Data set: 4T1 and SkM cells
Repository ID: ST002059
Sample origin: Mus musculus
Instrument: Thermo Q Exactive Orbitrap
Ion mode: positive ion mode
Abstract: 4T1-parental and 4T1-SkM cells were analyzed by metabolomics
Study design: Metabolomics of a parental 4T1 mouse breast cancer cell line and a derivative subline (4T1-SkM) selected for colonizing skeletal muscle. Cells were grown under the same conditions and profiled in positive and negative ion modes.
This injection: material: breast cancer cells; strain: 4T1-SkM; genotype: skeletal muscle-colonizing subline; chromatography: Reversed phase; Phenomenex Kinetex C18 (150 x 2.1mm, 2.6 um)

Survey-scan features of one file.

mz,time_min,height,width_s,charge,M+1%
127.112,1.82,1.1e5,3,-,-
181.576,1.82,9.4e4,2,-,-
389.118,1.82,9.4e4,2,-,-
370.203,1.82,9.3e4,2,-,-
391.044,1.82,7.3e4,2,-,-
153.026,1.82,7.3e4,2,-,-
230.248,1.82,5.9e4,8,-,-
136.112,1.82,5.2e4,10,-,-
97.065,1.82,4.3e4,4,-,-
217.191,1.82,2.3e5,2,-,-
194.115,1.82,1.5e5,2,-,-
274.274,1.82,1.2e5,8,-,-
122.096,1.82,6.3e4,17,-,-
169.122,1.82,6.0e4,6,-,-
102.066,1.83,2.4e5,13,-,-
109.101,1.83,2.2e5,2,-,-
116.107,1.83,1.5e5,7,-,-
117.066,1.83,1.2e5,14,-,-
134.530,1.83,1.1e5,9,-,-
213.142,1.83,7.4e4,4,-,-
104.071,1.83,6.1e4,6,-,-
155.993,1.83,6.0e4,1,-,-
322.259,1.83,3.9e5,1,-,-
85.067,1.83,1.0e5,3,-,-
156.175,1.83,1.0e5,1,-,-
195.138,1.83,5.7e4,3,-,-
94.545,1.83,5.4e4,7,-,-
236.957,1.83,5.3e4,4,-,-
334.222,1.83,4.9e4,3,-,-
184.018,1.83,3.5e4,4,-,-
183.010,1.84,4.1e5,10,-,-
306.264,1.84,3.9e5,2,1,15
110.522,1.84,2.8e5,4,-,-
296.243,1.84,2.2e5,2,-,-
133.033,1.84,2.2e5,3,-,-
209.013,1.84,1.2e5,9,-,-
232.190,1.84,9.6e4,2,-,-
103.032,1.84,7.6e4,2,-,-
213.983,1.84,7.5e4,5,-,-
216.196,1.84,7.3e4,1,-,-
350.290,1.84,5.9e4,3,-,-
185.989,1.84,5.4e4,4,-,-
199.180,1.84,5.3e4,7,-,-
568.339,1.84,5.1e4,3,-,-
142.984,1.84,4.4e4,5,-,-
292.211,1.84,4.2e4,2,-,-
160.097,1.84,4.0e4,6,-,-
141.959,1.84,3.6e4,4,-,-
200.070,1.84,1.9e5,3,-,-
113.518,1.84,8.0e4,3,-,-
258.170,1.84,6.7e4,4,-,-
184.485,1.84,5.5e4,4,-,-
164.067,1.84,5.1e4,5,-,-
143.082,1.84,3.5e4,7,-,-
218.984,1.84,3.4e4,3,-,-
99.080,1.84,3.0e4,7,-,-
228.232,1.84,2.7e4,8,-,-
198.149,1.85,3.4e5,1,-,-
216.159,1.85,3.2e5,1,-,-
200.013,1.85,2.4e5,9,-,-
226.146,1.85,1.2e5,2,-,-
184.100,1.85,1.1e5,1,-,-
158.154,1.85,1.0e5,12,-,-
172.956,1.85,8.4e4,4,-,-
92.503,1.85,7.3e4,5,-,-
244.227,1.85,7.0e4,2,-,-
171.186,1.85,6.6e4,12,-,-
143.154,1.85,6.6e4,10,-,-
124.544,1.85,6.5e4,5,-,-
188.978,1.85,6.2e4,4,-,-
143.011,1.85,6.2e4,4,-,-
269.136,1.85,6.0e4,2,-,-
260.185,1.85,5.8e4,4,-,-
91.009,1.85,5.7e4,5,-,-
85.061,1.85,5.0e4,8,-,-
77.043,1.85,5.0e4,5,-,-
165.983,1.85,4.7e4,4,-,-
212.986,1.85,4.3e4,4,-,-
352.233,1.85,4.1e4,2,-,-
138.995,1.85,3.8e4,4,-,-
214.012,1.85,3.6e4,4,-,-
328.321,1.85,3.2e4,4,-,-
140.951,1.85,3.2e4,4,-,-
207.017,1.85,3.3e5,6,-,-
215.983,1.85,3.1e5,6,-,-
174.957,1.85,2.0e5,5,-,-
362.217,1.85,1.7e5,2,-,-
294.191,1.85,8.9e4,3,-,-
108.023,1.85,8.2e4,10,-,-
406.352,1.85,8.1e4,3,-,-
113.107,1.85,7.7e4,7,-,-
300.180,1.85,7.6e4,2,-,-
219.976,1.85,6.0e4,5,-,-
139.075,1.85,5.8e4,4,-,-
267.535,1.85,5.5e4,1,-,-
135.117,1.85,4.9e4,6,-,-
162.574,1.85,4.8e4,5,-,-
283.263,1.85,4.8e4,6,-,-
142.991,1.85,3.8e4,4,-,-
119.026,1.85,3.6e4,2,-,-
168.999,1.85,3.2e4,2,-,-
197.154,1.85,2.5e4,8,-,-
135.003,1.85,2.3e4,3,-,-
339.141,1.86,5.5e4,1,-,-
115.075,1.86,5.1e4,3,-,-
157.122,1.86,4.2e4,2,-,-
187.096,1.86,3.9e4,2,-,-
201.112,1.86,3.4e4,2,-,-
149.045,1.87,2.2e5,2,-,-
144.982,1.87,1.4e5,15,-,-
167.055,1.87,1.2e5,2,-,-
134.071,1.87,1.1e5,2,-,-
191.071,1.87,7.6e4,1,-,-
211.132,1.87,6.9e4,8,-,-
182.962,1.87,3.6e4,2,-,-
226.159,1.87,2.7e4,3,-,-
133.530,1.87,2.9e5,6,-,-
494.324,1.87,2.0e5,3,1,23
133.033,1.87,1.8e5,3,-,-
302.196,1.87,1.6e5,2,-,-
128.107,1.87,8.2e4,3,-,-
157.086,1.87,7.8e4,3,-,-
266.938,1.87,7.3e4,5,-,-
186.149,1.87,6.4e4,2,-,-
199.020,1.87,5.3e4,7,-,-
214.123,1.87,5.2e4,2,-,-
192.051,1.87,4.7e4,1,-,-
139.123,1.87,4.7e4,8,-,-
113.060,1.87,4.1e4,4,-,-
165.091,1.87,3.9e4,4,-,-
345.227,1.87,3.7e4,2,-,-
125.082,1.87,3.1e4,5,-,-
274.164,1.87,3.1e4,2,-,-
282.910,1.87,3.0e4,4,-,-
253.143,1.87,2.2e4,2,-,-
362.326,1.88,4.0e5,3,1,21
102.128,1.88,2.2e5,9,-,-
217.979,1.88,1.9e5,5,-,-
95.060,1.88,1.5e5,12,-,-
176.953,1.88,9.7e4,5,-,-
468.308,1.88,8.4e4,2,-,-
284.910,1.88,8.1e4,5,-,-
229.142,1.88,7.8e4,4,-,-
167.107,1.88,7.8e4,11,-,-
496.339,1.88,7.5e4,6,-,-
146.980,1.88,6.7e4,12,-,-
209.154,1.88,6.4e4,3,-,-
335.221,1.88,6.2e4,3,-,-
89.068,1.88,5.7e4,6,-,-
325.937,1.88,5.6e4,4,-,-
125.096,1.88,5.5e4,5,-,-
330.227,1.88,5.4e4,3,-,-
83.040,1.88,5.3e4,6,-,-
224.988,1.88,5.3e4,5,-,-
316.212,1.88,5.1e4,3,-,-
272.258,1.88,4.5e4,6,-,-
187.134,1.88,4.3e4,9,-,-
83.076,1.88,4.0e4,6,-,-
138.541,1.88,3.8e4,4,-,-
183.138,1.88,3.2e4,6,-,-
255.159,1.88,3.0e4,6,-,-
81.045,1.88,2.3e5,13,-,-
331.209,1.88,2.0e5,1,-,-
309.227,1.88,1.5e5,2,-,-
274.201,1.88,1.4e5,3,-,-
354.285,1.88,1.1e5,2,-,-
393.263,1.88,7.9e4,1,-,-
150.113,1.88,7.0e4,13,-,-
185.007,1.88,6.3e4,5,-,-
142.123,1.88,6.0e4,5,-,-
223.169,1.88,5.5e4,2,-,-
139.112,1.88,5.3e4,5,-,-
185.983,1.88,5.3e4,5,-,-
145.170,1.88,5.2e4,8,-,-
406.279,1.88,4.4e4,5,-,-
332.206,1.88,4.2e4,4,-,-
121.101,1.88,4.2e4,5,-,-
286.310,1.88,4.2e4,4,-,-
297.242,1.88,3.7e4,6,-,-
193.122,1.88,3.3e4,6,-,-
165.991,1.88,3.3e4,4,-,-
302.232,1.88,3.3e4,5,-,-
171.959,1.88,3.0e4,3,-,-
411.274,1.88,3.0e4,1,-,-
141.139,1.88,2.9e4,5,-,-
411.303,1.88,2.8e4,4,-,-
116.053,1.88,2.7e4,3,-,-
95.044,1.88,2.7e4,3,-,-
83.022,1.88,2.3e4,3,-,-
145.122,1.88,2.2e4,4,-,-
101.071,1.89,4.4e5,13,-,-
230.175,1.89,2.9e5,2,-,-
544.339,1.89,2.7e5,3,1,36
212.164,1.89,2.5e5,1,-,-
257.136,1.89,8.8e4,2,-,-
522.355,1.89,7.5e4,5,1,31
177.127,1.89,6.3e4,1,-,-
376.233,1.89,4.1e4,3,-,-
132.065,1.89,4.0e4,4,-,-
228.196,1.89,3.9e4,4,-,-
